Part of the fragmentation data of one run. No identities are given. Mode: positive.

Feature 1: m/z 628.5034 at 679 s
• 226.9500(35)
• 289.0664(10)
• 362.9164(10)
• 404.2823(11)
• 437.3329(10)
• 558.2651(11)
• 560.5066(100)
• 561.5106(51)
• 562.5092(13)
• 589.3937(10)

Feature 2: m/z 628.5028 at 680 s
• 90.9812(17)
• 107.0849(17)
• 130.9893(21)
• 158.9630(22)
• 226.9520(38)
• 283.0518(19)
• 391.2444(18)
• 560.5068(100)
• 561.4989(44)
• 595.5566(19)

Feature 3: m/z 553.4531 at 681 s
• 119.0847(100)
• 121.1021(42)
• 123.1148(61)
• 133.1025(72)
• 145.0997(57)
• 147.1172(54)
• 148.1231(52)
• 151.1100(43)
• 157.1010(57)
• 209.1274(48)

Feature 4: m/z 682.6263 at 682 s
• 200.9419(14)
• 266.9611(14)
• 270.9824(13)
• 273.8797(16)
• 325.9903(14)
• 363.9347(15)
• 366.9136(14)
• 426.3376(13)
• 612.4711(23)
• 682.6185(100)

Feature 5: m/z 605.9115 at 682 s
• 129.9869(23)
• 158.9620(23)
• 197.9689(23)
• 200.9543(100)
• 226.9509(24)
• 265.9627(35)
• 266.1033(14)
• 401.9460(15)
• 406.9049(14)
• 457.3869(14)

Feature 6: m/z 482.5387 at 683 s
• 123.1188(15)
• 129.9915(15)
• 158.9630(16)
• 227.2516(16)
• 247.1462(12)
• 353.2018(12)
• 408.4681(16)
• 464.5111(26)
• 480.5414(19)
• 482.5324(100)

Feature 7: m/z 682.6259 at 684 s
• 129.9889(59)
• 158.9652(74)
• 265.9545(100)
• 340.9107(79)
• 570.1071(54)
• 573.4479(55)
• 612.9080(51)
• 616.5299(57)
• 680.4857(50)
• 680.5449(51)

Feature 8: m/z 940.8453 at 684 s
• 226.9514(100)
• 362.9229(47)
• 430.9246(34)
• 498.9010(16)
• 585.4967(19)
• 600.4766(20)
• 769.8427(17)
• 805.3187(18)
• 902.3485(17)
• 937.6847(21)

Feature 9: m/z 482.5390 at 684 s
• 200.2086(9)
• 226.2538(21)
• 226.9541(12)
• 238.2477(9)
• 254.2816(15)
• 258.2839(10)
• 259.2838(10)
• 464.5149(14)
• 465.5220(13)
• 482.5320(100)

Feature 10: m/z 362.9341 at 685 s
• 90.9756(18)
• 91.0607(15)
• 134.0521(12)
• 150.1403(13)
• 158.9626(100)
• 216.0428(12)
• 226.9511(60)
• 230.0654(18)
• 315.2946(18)
• 360.2636(11)

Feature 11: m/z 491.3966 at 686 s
• 110.1022(38)
• 125.0203(43)
• 135.0008(43)
• 158.9635(100)
• 226.9488(56)
• 227.9864(34)
• 229.1237(42)
• 230.9288(47)
• 280.8690(34)
• 491.4008(85)

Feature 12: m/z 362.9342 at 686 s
• 90.9933(21)
• 116.0679(25)
• 158.9908(100)
• 226.9908(18)
• 232.8105(15)
• 240.0976(17)
• 251.2246(23)
• 288.1311(16)
• 318.2314(12)
• 361.3282(18)

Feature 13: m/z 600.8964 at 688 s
• 159.0157(42)
• 227.0280(100)
• 295.0476(17)
• 337.0455(21)
• 363.0524(66)
• 431.0605(56)
• 432.0728(15)
• 499.0694(17)
• 567.0820(19)
• 598.7292(75)

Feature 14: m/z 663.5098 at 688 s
• 106.9850(47)
• 216.9957(45)
• 219.0049(44)
• 227.0285(56)
• 311.0119(46)
• 355.0133(54)
• 383.4305(50)
• 416.1556(55)
• 596.7047(54)
• 598.7112(100)

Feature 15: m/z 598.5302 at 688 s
• 119.1247(10)
• 159.0169(25)
• 201.0205(10)
• 216.9846(8)
• 227.0276(100)
• 363.0481(23)
• 365.4326(8)
• 366.4303(8)
• 421.0329(8)
• 596.8074(10)

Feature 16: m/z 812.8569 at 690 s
• 106.9861(22)
• 150.1774(100)
• 227.0242(44)
• 363.0427(31)
• 405.0489(24)
• 473.0671(33)
• 499.0695(24)
• 541.0802(19)
• 609.0874(19)
• 703.0959(19)

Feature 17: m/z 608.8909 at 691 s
• 130.0334(14)
• 201.0211(71)
• 227.0283(53)
• 243.0054(13)
• 266.0533(56)
• 337.0428(100)
• 338.0354(14)
• 402.1390(15)
• 405.0581(37)
• 474.0553(27)

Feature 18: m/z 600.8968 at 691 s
• 159.0161(13)
• 161.0254(12)
• 227.0308(100)
• 363.0523(44)
• 431.0671(45)
• 499.1105(17)
• 567.0891(13)
• 571.0740(12)
• 584.0549(12)
• 598.7158(14)

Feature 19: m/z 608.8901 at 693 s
• 130.0316(31)
• 155.1467(21)
• 159.0249(16)
• 201.0213(100)
• 227.0263(96)
• 228.0343(15)
• 250.1964(17)
• 266.0396(15)
• 380.0504(16)
• 469.3384(16)

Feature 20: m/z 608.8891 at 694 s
• 159.0176(25)
• 201.0204(27)
• 227.0273(51)
• 229.0320(18)
• 266.0474(24)
• 337.0429(100)
• 363.0579(29)
• 405.0558(27)
• 448.0542(33)
• 481.5272(26)

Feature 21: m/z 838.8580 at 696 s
• 159.0141(11)
• 227.0273(68)
• 229.0303(9)
• 295.0387(27)
• 363.0490(91)
• 431.0603(100)
• 432.0703(14)
• 499.0714(42)
• 500.0662(8)
• 567.0837(23)

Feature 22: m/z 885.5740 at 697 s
• 227.0253(40)
• 363.0416(32)
• 389.2995(35)
• 448.0481(28)
• 459.3088(29)
• 547.4219(48)
• 607.4648(100)
• 608.4592(66)
• 609.4699(28)
• 882.8363(27)

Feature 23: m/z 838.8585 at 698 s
• 159.0168(22)
• 227.0282(68)
• 295.0411(16)
• 337.0429(10)
• 363.0538(94)
• 431.0619(100)
• 499.0761(45)
• 567.0834(33)
• 635.1058(12)
• 636.1194(9)

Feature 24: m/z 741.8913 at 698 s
• 201.0245(52)
• 227.0264(56)
• 266.0519(100)
• 334.0684(20)
• 337.0417(24)
• 402.0728(51)
• 431.0628(27)
• 473.0741(42)
• 507.0991(26)
• 739.8168(20)

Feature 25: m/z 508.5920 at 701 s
• 155.0755(43)
• 158.9810(37)
• 197.9850(38)
• 200.9674(36)
• 226.9662(100)
• 239.9486(31)
• 265.2236(37)
• 270.3336(46)
• 318.1908(29)
• 337.9508(30)

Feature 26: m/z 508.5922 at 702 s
• 140.9801(76)
• 153.0807(100)
• 158.9877(81)
• 174.9781(88)
• 237.0897(78)
• 242.0805(75)
• 256.3151(71)
• 371.2092(71)
• 505.6115(85)
• 506.3412(85)

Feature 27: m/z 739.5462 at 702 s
• 158.9886(37)
• 226.9875(100)
• 266.0053(52)
• 294.9864(14)
• 362.9860(57)
• 425.4241(16)
• 430.9876(31)
• 498.9881(38)
• 606.6302(16)
• 736.7265(21)

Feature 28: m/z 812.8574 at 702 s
• 135.1501(17)
• 150.1514(100)
• 151.1569(20)
• 158.9901(16)
• 226.9880(47)
• 294.9893(16)
• 362.9933(19)
• 423.2306(16)
• 471.0354(20)
• 540.9747(17)

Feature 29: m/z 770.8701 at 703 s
• 158.9910(23)
• 226.9898(100)
• 229.0011(7)
• 294.9910(22)
• 362.9890(66)
• 430.9904(52)
• 431.9957(10)
• 433.0022(7)
• 498.9908(7)
• 702.9946(7)

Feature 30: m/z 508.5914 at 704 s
• 137.1557(100)
• 198.0858(52)
• 200.9901(61)
• 256.3083(51)
• 260.9431(54)
• 266.0056(58)
• 298.9626(57)
• 335.1762(80)
• 359.2840(59)
• 423.7138(57)

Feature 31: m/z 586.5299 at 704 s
• 121.1228(31)
• 158.9914(64)
• 226.9895(100)
• 228.9948(23)
• 310.0487(26)
• 310.2520(24)
• 311.1818(23)
• 336.9874(27)
• 354.3700(24)
• 362.9832(27)

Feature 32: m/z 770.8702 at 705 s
• 158.9725(13)
• 226.9623(100)
• 227.9618(11)
• 294.9526(10)
• 362.9462(73)
• 363.9471(5)
• 430.9383(37)
• 431.9395(6)
• 498.9342(8)
• 702.9083(6)

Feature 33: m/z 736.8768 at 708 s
• 159.0086(19)
• 227.0115(100)
• 295.0150(18)
• 363.0218(40)
• 431.0326(48)
• 491.1415(15)
• 499.0339(25)
• 522.7379(18)
• 609.2371(17)
• 635.0649(17)

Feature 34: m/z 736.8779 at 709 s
• 159.0193(45)
• 227.0275(100)
• 295.0392(23)
• 363.0476(29)
• 431.0617(36)
• 500.0785(17)
• 567.0834(19)
• 669.7831(18)
• 672.8760(16)
• 703.1053(16)

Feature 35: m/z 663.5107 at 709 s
• 159.0193(100)
• 216.9948(50)
• 227.0288(91)
• 337.2393(57)
• 407.3993(52)
• 437.3354(53)
• 620.8183(52)
• 624.8272(55)
• 629.6814(57)
• 660.8069(55)

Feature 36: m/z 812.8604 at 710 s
• 150.1774(100)
• 216.9978(14)
• 227.0310(19)
• 243.0054(15)
• 499.0642(17)
• 538.0930(18)
• 541.0719(23)
• 674.1158(18)
• 677.0943(20)
• 679.1122(14)

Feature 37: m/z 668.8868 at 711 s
• 159.0136(14)
• 189.2270(10)
• 227.0294(100)
• 295.0402(24)
• 363.0473(51)
• 431.0588(20)
• 432.0556(15)
• 499.0717(12)
• 567.0817(16)
• 593.6797(10)

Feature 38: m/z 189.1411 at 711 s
• 121.1275(24)
• 134.1401(100)
• 149.1706(87)
• 150.1785(27)
• 160.1219(22)
• 171.1619(26)
• 173.1311(22)
• 173.1704(17)
• 174.1934(18)
• 187.1953(22)

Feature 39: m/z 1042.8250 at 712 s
• 159.0169(54)
• 227.0297(37)
• 363.0525(100)
• 431.0603(86)
• 499.0657(81)
• 500.0726(43)
• 567.0861(46)
• 635.0976(25)
• 703.1053(73)
• 771.1195(67)

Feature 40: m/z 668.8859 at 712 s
• 159.0169(32)
• 227.0296(100)
• 295.0356(17)
• 325.8338(18)
• 363.0522(67)
• 431.0596(60)
• 507.1472(14)
• 524.7620(14)
• 567.0787(47)
• 635.1175(18)

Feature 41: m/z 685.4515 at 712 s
• 159.0215(42)
• 227.0241(100)
• 431.0642(39)
• 469.3849(39)
• 479.5536(24)
• 523.7867(26)
• 560.0644(30)
• 613.7317(25)
• 614.6887(35)
• 683.8431(24)

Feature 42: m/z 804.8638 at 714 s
• 136.1577(24)
• 227.0294(100)
• 295.0393(14)
• 363.0486(45)
• 431.0580(38)
• 499.0697(15)
• 665.7442(16)
• 666.7872(14)
• 703.0973(17)
• 720.9187(15)

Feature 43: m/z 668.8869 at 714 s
• 159.0126(28)
• 227.0277(100)
• 295.0409(15)
• 363.0476(32)
• 431.0620(43)
• 499.0696(22)
• 567.0895(29)
• 601.6833(14)
• 636.1069(11)
• 666.8071(23)

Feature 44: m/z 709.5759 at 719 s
• 158.9980(31)
• 227.0019(100)
• 247.2972(34)
• 266.0185(34)
• 329.2788(30)
• 366.0067(36)
• 431.0144(66)
• 639.6401(33)
• 643.7244(31)
• 663.6116(64)

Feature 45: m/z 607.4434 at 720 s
• 145.1284(20)
• 158.9895(51)
• 200.9870(100)
• 201.1144(21)
• 222.0249(21)
• 226.9905(100)
• 266.0091(71)
• 362.9978(33)
• 541.5266(24)
• 583.4517(22)

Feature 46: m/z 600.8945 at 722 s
• 158.9831(35)
• 226.9800(100)
• 266.9939(12)
• 336.9666(11)
• 362.9747(60)
• 366.9472(18)
• 430.9726(57)
• 436.9386(11)
• 447.9658(11)
• 566.9579(18)

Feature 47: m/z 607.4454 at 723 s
• 129.9944(25)
• 158.9748(22)
• 200.9683(100)
• 226.9703(52)
• 242.9452(19)
• 264.2866(27)
• 265.9811(56)
• 290.7090(16)
• 379.9329(15)
• 430.9518(26)

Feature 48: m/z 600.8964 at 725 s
• 90.9799(9)
• 158.9677(16)
• 226.9577(100)
• 227.9605(10)
• 294.9515(17)
• 362.9359(29)
• 363.9432(9)
• 430.9277(40)
• 566.9096(20)
• 566.9495(10)

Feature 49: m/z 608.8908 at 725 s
• 200.9555(90)
• 226.9562(79)
• 236.2347(26)
• 268.9518(26)
• 294.9556(28)
• 336.9360(100)
• 338.9431(31)
• 362.9436(41)
• 590.6019(31)
• 606.6946(26)

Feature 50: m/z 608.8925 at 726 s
• 150.0261(19)
• 200.9683(56)
• 226.9703(38)
• 265.9853(83)
• 336.9584(100)
• 362.9721(27)
• 401.9714(27)
• 404.9505(25)
• 472.9398(22)
• 606.6208(23)

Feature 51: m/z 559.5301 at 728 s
• 148.9682(43)
• 158.9993(83)
• 216.9787(63)
• 218.9703(44)
• 227.0073(100)
• 233.0932(48)
• 293.0535(68)
• 352.9738(51)
• 421.0004(50)
• 469.4710(48)

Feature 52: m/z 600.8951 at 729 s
• 159.0157(29)
• 227.0266(100)
• 228.0319(17)
• 295.0389(22)
• 312.0496(13)
• 363.0464(44)
• 431.0553(49)
• 499.0706(17)
• 567.0753(12)
• 568.0820(10)

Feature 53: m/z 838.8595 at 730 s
• 159.0171(12)
• 227.0274(62)
• 295.0385(9)
• 363.0530(72)
• 431.0619(100)
• 432.0671(13)
• 499.0756(33)
• 500.0809(9)
• 567.0856(14)
• 703.1101(14)

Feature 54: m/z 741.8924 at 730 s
• 130.0342(22)
• 176.0187(24)
• 201.0196(31)
• 227.0275(27)
• 266.0503(99)
• 295.0447(25)
• 337.0434(100)
• 405.0527(34)
• 635.1085(24)
• 720.0627(23)

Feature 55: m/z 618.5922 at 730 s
• 201.0176(32)
• 218.9917(28)
• 227.0260(100)
• 266.0513(61)
• 323.3089(34)
• 329.0175(29)
• 337.0407(35)
• 547.5102(31)
• 553.6381(29)
• 584.5916(35)

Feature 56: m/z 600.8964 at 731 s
• 159.0155(61)
• 227.0282(100)
• 236.1604(12)
• 295.0383(19)
• 363.0505(66)
• 431.0605(56)
• 465.3951(12)
• 499.0759(20)
• 543.6697(12)
• 567.1000(15)

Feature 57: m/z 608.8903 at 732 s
• 201.0193(89)
• 227.0282(100)
• 266.0558(32)
• 337.0408(60)
• 339.4079(21)
• 363.0570(37)
• 402.0685(28)
• 405.0546(47)
• 431.0694(30)
• 473.0683(27)

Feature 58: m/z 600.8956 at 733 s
• 159.0145(27)
• 227.0286(100)
• 229.0275(11)
• 313.0807(11)
• 363.0507(56)
• 431.0664(38)
• 432.0661(24)
• 437.3334(10)
• 499.0724(19)
• 599.0823(10)

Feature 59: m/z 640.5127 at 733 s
• 119.1252(56)
• 227.0230(72)
• 243.0073(95)
• 244.0275(62)
• 283.3505(54)
• 301.3112(54)
• 302.3163(54)
• 313.3792(65)
• 363.0535(100)
• 383.3989(54)

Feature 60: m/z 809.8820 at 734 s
• 108.1229(16)
• 150.1788(100)
• 227.0263(21)
• 266.0508(22)
• 334.0676(16)
• 337.0485(20)
• 363.0569(36)
• 405.0517(21)
• 431.0567(19)
• 470.0893(30)

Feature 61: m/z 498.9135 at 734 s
• 110.1419(4)
• 159.0175(100)
• 160.0237(14)
• 163.2049(6)
• 164.2109(4)
• 177.0375(4)
• 227.0277(80)
• 244.2748(4)
• 295.0472(4)
• 468.5669(9)

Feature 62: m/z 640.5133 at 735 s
• 155.1616(57)
• 227.0288(100)
• 229.0373(53)
• 234.9666(56)
• 314.3816(52)
• 339.4223(57)
• 363.0504(55)
• 375.0589(52)
• 376.1159(54)
• 437.0452(51)

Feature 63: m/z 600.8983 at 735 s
• 159.0178(25)
• 173.1368(9)
• 227.0276(100)
• 228.0243(10)
• 363.0529(44)
• 364.0588(19)
• 431.0632(11)
• 499.0697(22)
• 567.0803(11)
• 597.8062(10)

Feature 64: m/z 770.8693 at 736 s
• 159.0173(12)
• 227.0294(100)
• 228.0312(10)
• 229.0399(7)
• 295.0393(21)
• 363.0511(64)
• 364.0533(8)
• 431.0605(47)
• 499.0639(13)
• 567.0982(8)

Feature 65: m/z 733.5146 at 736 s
• 159.0158(39)
• 227.0279(100)
• 353.0277(21)
• 363.0487(71)
• 421.0150(19)
• 431.0618(38)
• 499.0720(28)
• 522.7754(29)
• 665.7458(66)
• 666.7510(70)

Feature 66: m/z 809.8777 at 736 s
• 150.1784(100)
• 227.0295(60)
• 266.0517(19)
• 295.0434(19)
• 363.0556(28)
• 364.0454(20)
• 402.0784(27)
• 405.0565(26)
• 431.0618(23)
• 473.0583(23)

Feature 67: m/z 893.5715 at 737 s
• 159.0156(34)
• 353.0305(34)
• 363.0494(42)
• 409.2774(33)
• 431.0587(68)
• 539.4275(100)
• 540.4301(63)
• 615.4662(59)
• 616.4812(44)
• 889.9542(33)

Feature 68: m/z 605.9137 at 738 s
• 130.0283(35)
• 133.0347(23)
• 159.0236(20)
• 201.0184(100)
• 222.0467(19)
• 227.0300(60)
• 266.0516(61)
• 267.0572(29)
• 402.3244(20)
• 437.3437(18)

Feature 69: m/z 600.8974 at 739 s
• 159.0042(13)
• 221.1743(11)
• 227.0089(100)
• 243.2679(12)
• 266.0398(12)
• 363.0199(38)
• 431.0222(42)
• 499.0284(15)
• 567.0337(12)
• 597.6801(13)

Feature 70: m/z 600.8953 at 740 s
• 200.1684(11)
• 208.9611(11)
• 226.9691(100)
• 233.2096(13)
• 266.9755(12)
• 295.9696(20)
• 362.9573(50)
• 430.9554(38)
• 498.9371(30)
• 566.9479(13)

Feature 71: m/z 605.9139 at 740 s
• 158.9741(35)
• 200.9691(64)
• 226.9730(100)
• 250.2712(43)
• 265.9826(57)
• 268.9531(21)
• 294.9643(22)
• 311.9613(18)
• 327.2690(25)
• 336.9604(24)

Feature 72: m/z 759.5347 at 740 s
• 216.9437(31)
• 226.9700(78)
• 352.9193(37)
• 362.9656(34)
• 420.9253(26)
• 469.9646(27)
• 472.9445(31)
• 691.5896(100)
• 692.5854(44)
• 695.6108(29)

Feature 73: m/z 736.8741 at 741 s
• 158.9588(17)
• 226.9484(100)
• 242.9251(12)
• 362.9269(20)
• 430.9098(21)
• 431.1579(12)
• 498.8996(20)
• 634.8516(15)
• 634.8810(26)
• 665.5205(17)

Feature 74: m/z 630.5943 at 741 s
• 158.9604(29)
• 216.9194(9)
• 226.9486(100)
• 228.9591(8)
• 242.9158(10)
• 284.8967(9)
• 285.1588(9)
• 352.8872(9)
• 362.9245(23)
• 627.9169(10)

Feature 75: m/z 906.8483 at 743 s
• 158.9594(19)
• 226.9488(58)
• 362.9227(70)
• 430.9131(100)
• 431.9239(19)
• 498.9023(51)
• 566.8885(65)
• 629.2369(20)
• 634.8713(17)
• 770.8669(11)

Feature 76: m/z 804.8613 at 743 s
• 226.9482(100)
• 227.9478(19)
• 336.9184(16)
• 362.9211(34)
• 393.2910(15)
• 430.9134(45)
• 432.9090(14)
• 566.8963(59)
• 601.1895(16)
• 634.8779(38)

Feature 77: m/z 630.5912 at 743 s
• 150.1340(12)
• 158.9622(23)
• 226.9492(100)
• 286.9133(10)
• 336.9148(11)
• 362.9220(11)
• 519.4109(11)
• 522.6074(11)
• 563.4628(12)
• 565.4510(12)

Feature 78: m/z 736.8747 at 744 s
• 158.9876(48)
• 160.0014(23)
• 226.9883(100)
• 294.9904(26)
• 362.9895(80)
• 430.9862(39)
• 498.9923(41)
• 566.9908(48)
• 634.9879(49)
• 668.6761(27)

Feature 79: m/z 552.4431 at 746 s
• 119.1255(26)
• 171.1785(31)
• 177.2259(31)
• 205.2263(100)
• 227.0281(32)
• 336.3581(54)
• 349.3686(51)
• 459.5225(30)
• 472.5282(73)
• 473.5249(31)

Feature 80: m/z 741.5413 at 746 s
• 159.0175(31)
• 201.0177(38)
• 227.0266(75)
• 266.0539(23)
• 337.0364(100)
• 363.0472(54)
• 402.0695(33)
• 655.7079(39)
• 656.7096(25)
• 670.8324(29)

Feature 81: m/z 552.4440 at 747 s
• 157.1504(32)
• 165.1840(33)
• 177.2257(37)
• 201.0187(35)
• 205.2251(100)
• 211.2190(44)
• 336.3536(74)
• 380.4348(36)
• 472.5337(47)
• 473.5372(38)

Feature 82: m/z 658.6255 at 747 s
• 159.0140(38)
• 227.0263(43)
• 227.0576(23)
• 318.0049(24)
• 337.0471(53)
• 475.1852(24)
• 503.0576(24)
• 588.7306(51)
• 589.6880(100)
• 590.6891(50)

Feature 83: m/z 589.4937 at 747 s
• 202.9951(35)
• 227.0258(100)
• 233.2177(35)
• 266.0495(70)
• 269.0318(36)
• 336.3659(29)
• 389.2901(32)
• 453.3133(35)
• 587.5936(32)
• 587.7625(34)

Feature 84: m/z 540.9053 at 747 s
• 121.1427(17)
• 130.0336(26)
• 159.0145(21)
• 200.0535(19)
• 201.0204(100)
• 201.0514(16)
• 227.0269(23)
• 266.0419(18)
• 286.3413(15)
• 339.2708(15)

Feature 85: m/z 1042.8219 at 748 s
• 227.0284(100)
• 295.0381(27)
• 363.0426(81)
• 431.0610(61)
• 499.0738(66)
• 567.0802(54)
• 568.0820(33)
• 635.0927(58)
• 703.1101(58)
• 771.1212(89)

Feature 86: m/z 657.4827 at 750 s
• 227.0243(42)
• 363.0460(17)
• 405.0398(14)
• 431.0575(18)
• 588.7382(52)
• 589.6815(100)
• 590.6886(63)
• 591.6866(14)
• 592.6614(14)
• 655.7412(34)

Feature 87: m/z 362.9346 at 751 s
• 91.0070(59)
• 102.9858(13)
• 159.0151(100)
• 188.1769(11)
• 216.0837(10)
• 227.0264(46)
• 227.0578(17)
• 227.1026(12)
• 230.1356(20)
• 295.2514(14)

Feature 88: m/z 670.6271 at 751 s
• 136.1684(7)
• 159.0159(24)
• 197.9672(7)
• 227.0264(100)
• 295.0368(14)
• 363.0531(32)
• 367.0250(8)
• 431.0647(32)
• 601.6013(10)
• 668.8062(11)

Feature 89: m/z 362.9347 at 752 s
• 91.0054(20)
• 159.0160(100)
• 177.0341(12)
• 227.0233(25)
• 230.1387(9)
• 240.1384(10)
• 242.1319(14)
• 305.2604(10)
• 337.7691(14)
• 361.2853(10)

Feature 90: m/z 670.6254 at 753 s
• 135.1552(13)
• 159.0170(18)
• 227.0280(100)
• 266.0513(17)
• 295.0415(14)
• 363.0476(52)
• 402.0764(14)
• 431.0605(24)
• 499.0724(30)
• 668.7765(12)

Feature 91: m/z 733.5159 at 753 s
• 159.0206(25)
• 227.0298(100)
• 295.0632(18)
• 363.0492(41)
• 431.0625(51)
• 477.0331(17)
• 619.6524(16)
• 665.7372(67)
• 666.7386(39)
• 731.8472(20)

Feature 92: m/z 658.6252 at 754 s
• 159.0137(43)
• 227.0290(100)
• 337.0354(38)
• 405.0617(40)
• 470.0909(42)
• 588.7346(67)
• 589.6777(31)
• 589.7264(33)
• 590.6869(34)
• 655.7570(33)

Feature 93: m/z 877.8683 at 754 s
• 227.0291(100)
• 266.0578(37)
• 363.0536(34)
• 402.0850(28)
• 403.1186(34)
• 470.0923(29)
• 595.4827(27)
• 873.8781(60)
• 874.8845(44)
• 875.8863(35)

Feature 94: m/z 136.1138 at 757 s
• 92.0663(6)
• 94.0801(9)
• 106.0834(29)
• 107.0881(8)
• 107.1025(6)
• 120.1002(63)
• 120.1254(7)
• 121.1077(100)
• 122.1109(18)
• 134.1179(23)

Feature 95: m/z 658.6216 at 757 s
• 145.1224(26)
• 200.9890(43)
• 226.9876(100)
• 251.1986(24)
• 305.2184(23)
• 336.9818(27)
• 362.9873(47)
• 385.0303(27)
• 389.0007(27)
• 589.5808(24)

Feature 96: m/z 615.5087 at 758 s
• 200.9457(61)
• 273.0182(58)
• 303.2246(78)
• 313.2665(62)
• 325.0645(65)
• 335.2568(76)
• 337.2709(100)
• 546.4610(66)
• 571.3824(79)
• 604.9824(64)

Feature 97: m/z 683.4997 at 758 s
• 226.9507(12)
• 227.9492(10)
• 325.1721(8)
• 421.0818(7)
• 430.9161(10)
• 544.8524(7)
• 615.4948(100)
• 616.4941(30)
• 617.5035(13)
• 681.5304(14)

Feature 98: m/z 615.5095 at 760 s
• 120.9850(63)
• 158.9593(62)
• 179.0658(80)
• 200.9485(79)
• 216.9229(52)
• 226.9490(100)
• 228.9478(68)
• 246.1282(50)
• 551.5203(60)
• 613.3416(63)

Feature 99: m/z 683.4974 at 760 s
• 90.9919(19)
• 226.9485(46)
• 352.8994(24)
• 615.4987(100)
• 615.5604(28)
• 616.4951(78)
• 617.4967(20)
• 652.3948(21)
• 680.5488(22)
• 681.5408(19)

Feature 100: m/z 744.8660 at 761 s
• 200.9512(33)
• 226.9473(100)
• 362.9269(32)
• 401.9399(33)
• 404.9155(58)
• 430.9160(44)
• 431.9114(27)
• 469.9287(31)
• 472.9080(52)
• 540.8834(40)

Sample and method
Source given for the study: Scleractinia
MS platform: maXis
Preparation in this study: Scrapings from ARMS units extracted and analysed by LC-MS/MS on a Bruker maXis qTOF.
Material: ARMS unit scrapings
Setting: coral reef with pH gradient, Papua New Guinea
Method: maXis qTOF LC-MS
Dataset: Papua New Guinea pH gradient ARMS
